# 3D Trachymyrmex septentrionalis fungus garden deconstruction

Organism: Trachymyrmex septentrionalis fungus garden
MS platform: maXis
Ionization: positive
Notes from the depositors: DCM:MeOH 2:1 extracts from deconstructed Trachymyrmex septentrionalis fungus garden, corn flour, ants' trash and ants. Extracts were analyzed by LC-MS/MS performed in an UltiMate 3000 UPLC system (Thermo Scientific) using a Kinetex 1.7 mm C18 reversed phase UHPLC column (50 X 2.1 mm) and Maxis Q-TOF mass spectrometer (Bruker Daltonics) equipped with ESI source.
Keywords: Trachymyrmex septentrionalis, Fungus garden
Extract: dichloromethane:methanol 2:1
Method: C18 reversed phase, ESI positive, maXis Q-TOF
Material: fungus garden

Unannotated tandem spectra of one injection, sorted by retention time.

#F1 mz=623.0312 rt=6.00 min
{269.9377, 45} {287.9457, 52} {289.9431, 68} {291.9392, 46} {331.9527, 112} {351.9586, 59} {353.9560, 59} {393.9709, 222} {413.9753, 132} {415.9720, 133} {455.9857, 173} {457.9852, 58} {475.9927, 231} {477.9893, 400} {478.9906, 48} {540.0068, 999} {541.0100, 118} {558.0167, 313} {559.0167, 46} {623.0327, 942}

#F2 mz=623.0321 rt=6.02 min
{289.9423, 51} {329.9605, 43} {331.9543, 95} {351.9581, 87} {353.9563, 40} {393.9720, 174} {413.9754, 141} {415.9725, 142} {455.9848, 194} {457.9802, 47} {475.9959, 195} {477.9876, 323} {478.9874, 55} {540.0060, 955} {541.0103, 128} {558.0162, 322} {559.0207, 45} {623.0328, 999}

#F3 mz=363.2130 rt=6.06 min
{145.0498, 94} {202.1075, 58} {213.1471, 42} {247.1265, 48} {273.1430, 55} {275.1257, 999} {276.1277, 185} {363.2145, 164}

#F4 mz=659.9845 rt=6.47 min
{184.0718, 110} {193.0845, 53} {220.0732, 60} {229.0819, 338} {230.0809, 70} {263.1235, 53} {265.0649, 84} {307.1912, 50} {319.2247, 187} {324.2343, 52} {326.3267, 56} {335.2290, 117} {341.2057, 999} {342.2163, 77} {353.2009, 59} {354.2005, 61} {363.2169, 88} {364.2773, 53} {365.2249, 74} {365.3078, 96} {461.2693, 61} {495.2769, 54} {596.4615, 48} {601.9913, 59}

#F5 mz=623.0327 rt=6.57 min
{269.9368, 46} {274.9349, 46} {289.9449, 63} {290.9296, 48} {331.9531, 108} {333.9496, 49} {351.9595, 101} {353.9564, 46} {393.9717, 225} {413.9764, 140} {415.9737, 148} {455.9865, 214} {457.9844, 72} {475.9957, 241} {477.9902, 366} {478.9890, 59} {540.0063, 999} {541.0089, 108} {558.0177, 323} {623.0333, 978}

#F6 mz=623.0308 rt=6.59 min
{269.9380, 42} {287.9455, 39} {289.9435, 89} {290.9266, 46} {291.9385, 45} {311.9466, 40} {329.9569, 44} {331.9555, 129} {333.9478, 41} {351.9604, 68} {353.9546, 61} {393.9707, 240} {413.9767, 160} {415.9721, 204} {416.9607, 40} {455.9871, 221} {457.9858, 60} {475.9923, 230} {477.9890, 406} {478.9898, 42} {540.0062, 980} {541.0081, 119} {558.0163, 345} {623.0325, 999}

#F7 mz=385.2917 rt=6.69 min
{102.0542, 35} {102.0954, 72} {152.1450, 42} {162.0832, 37} {202.1033, 102} {204.0884, 44} {223.1310, 57} {324.1469, 34} {324.3354, 107} {340.3422, 33} {385.2868, 999}

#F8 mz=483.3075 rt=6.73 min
{147.0414, 106} {161.0598, 57} {163.0737, 736} {164.0765, 100} {188.0764, 58} {201.0907, 97} {202.1111, 59} {255.1596, 72} {273.1094, 64} {283.1680, 97} {297.1737, 58} {297.2159, 77} {301.1508, 100} {309.2207, 320} {311.1997, 75} {325.2133, 161} {326.2241, 101} {327.2300, 78} {339.2280, 60} {341.1788, 81} {365.2396, 63} {395.2181, 93} {395.2603, 120} {395.2941, 54} {423.2499, 781} {424.2558, 267} {425.2579, 56} {437.3052, 494} {438.3082, 224} {449.3002, 57} {451.2736, 72} {452.2824, 62} {465.2914, 154} {466.2994, 126} {481.5586, 52} {483.3085, 999}

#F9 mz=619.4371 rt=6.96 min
{289.9433, 66} {290.9233, 51} {329.9570, 43} {331.9540, 115} {351.9581, 73} {352.9456, 41} {353.9589, 54} {393.9713, 226} {395.9669, 45} {413.9775, 162} {415.9725, 139} {455.9899, 203} {457.9861, 54} {475.9935, 198} {477.9894, 407} {540.0065, 999} {541.0051, 82} {558.0170, 377} {619.4391, 531}

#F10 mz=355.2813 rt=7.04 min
{95.0233, 42} {95.0924, 29} {99.0427, 22} {102.0906, 21} {117.0689, 29} {140.1415, 52} {145.0572, 21} {153.1249, 20} {199.1483, 25} {258.1689, 102} {282.3150, 24} {284.3362, 25} {295.2979, 27} {296.3281, 154} {297.3351, 27} {311.2950, 184} {325.2176, 22} {338.3762, 263} {339.3836, 35} {355.2825, 999}

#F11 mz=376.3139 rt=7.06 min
{102.0934, 405} {103.1013, 42} {123.1195, 349} {124.1180, 41} {131.0851, 47} {140.1404, 91} {141.1465, 45} {143.0799, 53} {197.1382, 51} {202.1101, 90} {207.1197, 41} {223.1026, 46} {252.1879, 55} {253.1901, 44} {255.1804, 59} {269.2251, 48} {284.1911, 144} {292.1828, 41} {292.2160, 47} {293.2656, 40} {302.1953, 536} {303.1964, 77} {305.1963, 72} {311.2934, 699} {312.2975, 90} {313.3100, 52} {324.2231, 68} {328.3314, 56} {358.2739, 45} {368.3520, 999} {369.3513, 161} {371.3667, 50} {374.2986, 119}

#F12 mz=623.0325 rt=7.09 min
{204.9749, 43} {274.9332, 47} {289.9433, 68} {290.9267, 48} {291.9386, 50} {329.9601, 44} {331.9527, 129} {333.9497, 49} {351.9602, 121} {352.9463, 43} {353.9564, 59} {373.9628, 48} {393.9700, 261} {411.9822, 47} {413.9768, 152} {415.9707, 139} {455.9873, 199} {457.9795, 66} {475.9942, 249} {477.9900, 425} {478.9844, 47} {540.0059, 999} {541.0083, 135} {558.0169, 328} {623.0325, 911}

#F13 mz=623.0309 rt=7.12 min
{269.9380, 47} {287.9455, 46} {289.9412, 71} {290.9261, 50} {329.9586, 55} {331.9534, 141} {351.9607, 89} {352.9474, 41} {353.9547, 48} {373.9609, 52} {391.9726, 41} {393.9687, 238} {395.9673, 57} {413.9746, 133} {415.9713, 138} {455.9886, 188} {457.9825, 59} {475.9945, 222} {477.9884, 409} {478.9912, 47} {540.0057, 999} {541.0096, 130} {558.0161, 326} {559.0244, 45} {623.0314, 997}

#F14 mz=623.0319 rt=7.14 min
{247.9349, 49} {269.9389, 42} {287.9465, 45} {289.9447, 67} {290.9279, 41} {291.9367, 50} {329.9565, 47} {331.9510, 124} {351.9588, 87} {353.9568, 45} {391.9741, 53} {393.9699, 227} {411.9802, 47} {413.9756, 149} {415.9719, 147} {455.9872, 189} {457.9804, 69} {475.9935, 269} {477.9889, 408} {478.9894, 48} {540.0062, 999} {541.0081, 117} {558.0165, 381} {559.0214, 47} {623.0297, 950}

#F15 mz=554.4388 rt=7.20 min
{102.0946, 54} {123.1182, 117} {283.2634, 380} {284.2656, 81} {340.3196, 999} {341.3207, 214} {366.3366, 58} {552.6079, 44} {554.4454, 63}

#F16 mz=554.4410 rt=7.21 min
{102.0942, 80} {115.0388, 57} {123.1194, 76} {283.2622, 436} {299.1967, 52} {340.3206, 999} {341.3254, 277} {366.3392, 47} {554.4429, 130}

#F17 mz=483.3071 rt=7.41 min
{355.2232, 58} {356.2251, 24} {357.2385, 571} {358.2432, 121} {375.2477, 25} {481.2926, 49} {483.3060, 999}

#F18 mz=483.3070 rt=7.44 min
{339.2162, 31} {351.2141, 29} {355.2238, 163} {356.2299, 59} {357.2390, 663} {358.2503, 173} {375.2579, 55} {480.5486, 161} {481.2971, 90} {481.5521, 53} {483.3053, 999}

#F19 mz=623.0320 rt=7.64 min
{269.9387, 58} {287.9453, 46} {289.9439, 65} {290.9278, 52} {329.9555, 42} {331.9561, 113} {351.9605, 94} {353.9577, 46} {373.9641, 48} {391.9702, 41} {393.9694, 230} {413.9749, 142} {415.9701, 119} {455.9879, 185} {457.9844, 75} {475.9932, 251} {477.9893, 402} {478.9868, 51} {540.0054, 999} {541.0080, 123} {558.0156, 328} {623.0317, 857}

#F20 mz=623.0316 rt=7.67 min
{269.9378, 41} {287.9480, 41} {289.9446, 53} {291.9382, 47} {329.9566, 43} {331.9541, 118} {351.9591, 63} {353.9556, 40} {373.9648, 38} {393.9708, 213} {395.9673, 42} {413.9757, 124} {415.9730, 136} {455.9867, 154} {457.9843, 52} {475.9946, 204} {477.9900, 332} {478.9896, 41} {540.0064, 944} {541.0095, 112} {558.0171, 350} {623.0327, 999}

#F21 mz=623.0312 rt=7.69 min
{125.9936, 41} {289.9422, 46} {290.9259, 55} {291.9369, 44} {329.9593, 40} {331.9535, 125} {333.9455, 48} {351.9596, 86} {353.9540, 47} {393.9704, 208} {395.9668, 43} {413.9755, 109} {415.9733, 122} {455.9894, 207} {457.9848, 97} {475.9928, 216} {477.9893, 432} {478.9881, 51} {540.0051, 964} {541.0098, 149} {558.0148, 315} {623.0313, 999}

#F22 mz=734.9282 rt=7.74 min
{185.0977, 166} {186.1066, 183} {229.0877, 289} {230.0958, 478} {231.0953, 62} {259.1691, 999} {260.1717, 211}

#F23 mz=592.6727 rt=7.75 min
{95.0626, 19} {111.1225, 20} {182.0916, 20} {185.1032, 24} {187.1014, 15} {190.1298, 17} {195.1693, 17} {196.0930, 19} {202.1008, 23} {219.2190, 18} {220.1820, 15} {225.1246, 29} {245.1283, 15} {247.2464, 16} {249.0981, 15} {262.1134, 15} {277.1860, 17} {285.3381, 39} {286.3532, 20} {325.2144, 15} {391.2455, 16} {412.3575, 15} {509.2046, 16} {576.6050, 15} {590.6584, 37} {592.6722, 999}

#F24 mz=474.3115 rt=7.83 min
{250.0636, 332} {251.0714, 51} {306.1244, 603} {307.1232, 113} {362.1858, 999} {363.1911, 160} {418.2473, 74}

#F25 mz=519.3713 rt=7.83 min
{250.0601, 94} {306.1220, 265} {362.1875, 999} {363.1952, 225} {418.2479, 369} {419.2571, 85} {451.3171, 47} {474.3126, 95}

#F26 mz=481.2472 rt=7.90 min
{123.1207, 31} {139.0757, 39} {152.1456, 32} {162.0595, 32} {185.1024, 37} {216.1311, 32} {228.2666, 32} {236.0602, 29} {249.1458, 28} {256.3004, 46} {275.0810, 64} {284.3315, 40} {299.8325, 25} {326.3075, 27} {328.3585, 36} {340.3971, 28} {379.9946, 31} {382.7458, 32} {425.1807, 131} {425.3098, 31} {426.1858, 79} {436.3070, 31} {439.2906, 33} {463.3306, 30} {478.5178, 37} {479.3468, 25} {481.2457, 999}

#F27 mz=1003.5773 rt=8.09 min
{140.9063, 55} {184.0736, 93} {259.1741, 205} {260.1689, 147} {443.2239, 61} {451.3270, 83} {452.3261, 76} {475.2313, 74} {515.2731, 59} {516.2742, 78} {529.2769, 89} {530.2752, 112} {605.8368, 56} {681.3677, 94} {682.3658, 54} {692.3777, 61} {693.3521, 58} {709.3992, 88} {711.4048, 74} {734.4514, 72} {735.4297, 79} {804.5228, 59} {913.5217, 54} {926.4803, 57} {926.6052, 83} {927.5311, 84} {929.5020, 84} {937.6133, 54} {938.5934, 122} {968.5590, 112} {970.5775, 824} {971.4827, 63} {971.5847, 630} {972.5104, 66} {972.5959, 242} {1003.5812, 999}

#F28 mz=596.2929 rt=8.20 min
{441.2135, 23} {497.2764, 71} {498.2779, 20} {592.6735, 69} {593.6777, 321} {594.6848, 95} {596.2935, 999}

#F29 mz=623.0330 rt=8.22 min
{289.9420, 76} {291.9409, 50} {331.9537, 162} {333.9486, 43} {351.9600, 64} {353.9545, 48} {373.9651, 43} {393.9705, 236} {395.9689, 60} {413.9778, 156} {415.9728, 137} {455.9888, 208} {457.9867, 64} {475.9939, 222} {477.9907, 354} {478.9875, 41} {540.0059, 990} {541.0089, 107} {558.0181, 343} {623.0334, 999}

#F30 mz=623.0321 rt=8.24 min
{287.9454, 44} {289.9442, 66} {290.9270, 46} {329.9594, 44} {331.9534, 109} {351.9618, 99} {353.9573, 47} {373.9622, 47} {393.9699, 223} {395.9674, 43} {413.9748, 110} {415.9728, 130} {455.9874, 177} {457.9832, 51} {475.9931, 219} {477.9905, 405} {540.0072, 987} {541.0112, 120} {558.0162, 350} {559.0194, 41} {620.7080, 56} {623.0323, 999}

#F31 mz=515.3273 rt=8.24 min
{102.0902, 50} {132.1024, 48} {183.0978, 63} {197.0417, 126} {213.2390, 58} {215.0448, 143} {219.2179, 53} {228.1215, 57} {245.0837, 58} {254.1120, 76} {256.2647, 159} {283.2645, 68} {284.2634, 81} {285.0688, 51} {291.0759, 506} {292.0890, 64} {293.0556, 76} {296.3055, 63} {311.1097, 54} {333.2678, 70} {347.1408, 711} {348.1398, 158} {349.1432, 61} {385.2019, 105} {385.2397, 51} {387.2131, 76} {403.1492, 73} {403.1995, 999} {404.2097, 259} {406.2056, 54} {453.3561, 53} {459.2653, 81} {460.2878, 76} {512.5106, 89} {513.3865, 55}

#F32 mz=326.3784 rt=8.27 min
{101.0600, 85} {112.0529, 63} {123.0814, 61} {124.1168, 64} {134.1069, 68} {157.1033, 56} {159.0822, 59} {171.1047, 54} {179.1635, 55} {185.1722, 58} {228.8939, 54} {229.1924, 54} {241.1914, 65} {251.2038, 76} {284.3308, 174} {285.2877, 57} {306.3209, 67} {324.3231, 185} {326.3755, 999}

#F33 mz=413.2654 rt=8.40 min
{97.0639, 49} {125.0615, 47} {127.0369, 46} {135.1106, 60} {171.0074, 116} {183.1076, 68} {189.0151, 547} {190.0160, 191} {190.0954, 70} {208.0262, 43} {209.0719, 45} {213.0446, 46} {217.1918, 59} {219.2046, 44} {226.1745, 54} {227.1814, 42} {228.1831, 45} {249.1620, 44} {253.2684, 52} {301.1407, 680} {301.2924, 47} {302.1392, 121} {303.1463, 51} {311.3457, 45} {312.3110, 45} {321.1573, 46} {324.3778, 49} {353.2068, 50} {353.3963, 83} {365.2326, 43} {371.3254, 47} {411.3273, 78} {413.2639, 999}

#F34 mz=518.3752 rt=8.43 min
{249.0689, 48} {305.1310, 330} {306.1341, 56} {361.1917, 999} {362.1964, 195} {417.2532, 284} {418.2578, 79} {473.3145, 110}

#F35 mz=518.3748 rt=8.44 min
{249.0645, 58} {305.1355, 268} {306.1308, 67} {361.1911, 999} {362.1927, 199} {417.2573, 229} {418.2570, 122} {473.3216, 88}

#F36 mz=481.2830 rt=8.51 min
{97.1019, 6} {207.1240, 6} {228.2700, 10} {256.3004, 19} {283.2658, 9} {284.3354, 10} {328.3557, 14} {356.3794, 7} {481.2830, 999}

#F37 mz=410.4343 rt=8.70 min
{352.3926, 686} {353.3955, 234} {394.4387, 999} {395.4439, 245} {408.4064, 53} {408.4522, 42} {410.4366, 254}

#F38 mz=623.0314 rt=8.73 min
{269.9348, 41} {287.9463, 39} {289.9420, 75} {291.9400, 53} {331.9530, 102} {333.9457, 55} {351.9632, 76} {353.9568, 59} {393.9706, 236} {395.9642, 45} {413.9764, 118} {415.9746, 147} {455.9867, 180} {457.9817, 46} {475.9939, 212} {477.9903, 336} {478.9884, 50} {540.0055, 909} {541.0086, 125} {558.0149, 309} {620.7039, 108} {623.0328, 999}

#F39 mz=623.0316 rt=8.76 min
{269.9365, 41} {287.9446, 43} {289.9423, 76} {329.9568, 46} {331.9534, 98} {333.9484, 51} {351.9601, 79} {353.9539, 43} {373.9649, 40} {393.9709, 193} {395.9643, 53} {413.9764, 181} {415.9726, 134} {455.9859, 191} {457.9792, 65} {475.9921, 211} {477.9887, 358} {478.9891, 42} {540.0042, 952} {541.0081, 109} {558.0154, 305} {559.0196, 45} {620.7048, 127} {623.0304, 999}

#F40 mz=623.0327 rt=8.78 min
{125.9927, 48} {289.9426, 59} {331.9539, 118} {333.9496, 41} {351.9579, 79} {353.9586, 50} {373.9634, 47} {393.9709, 206} {413.9753, 128} {415.9733, 150} {455.9877, 173} {457.9840, 57} {475.9946, 220} {477.9901, 353} {478.9860, 51} {540.0068, 999} {541.0120, 100} {558.0162, 348} {620.7065, 111} {623.0326, 957}
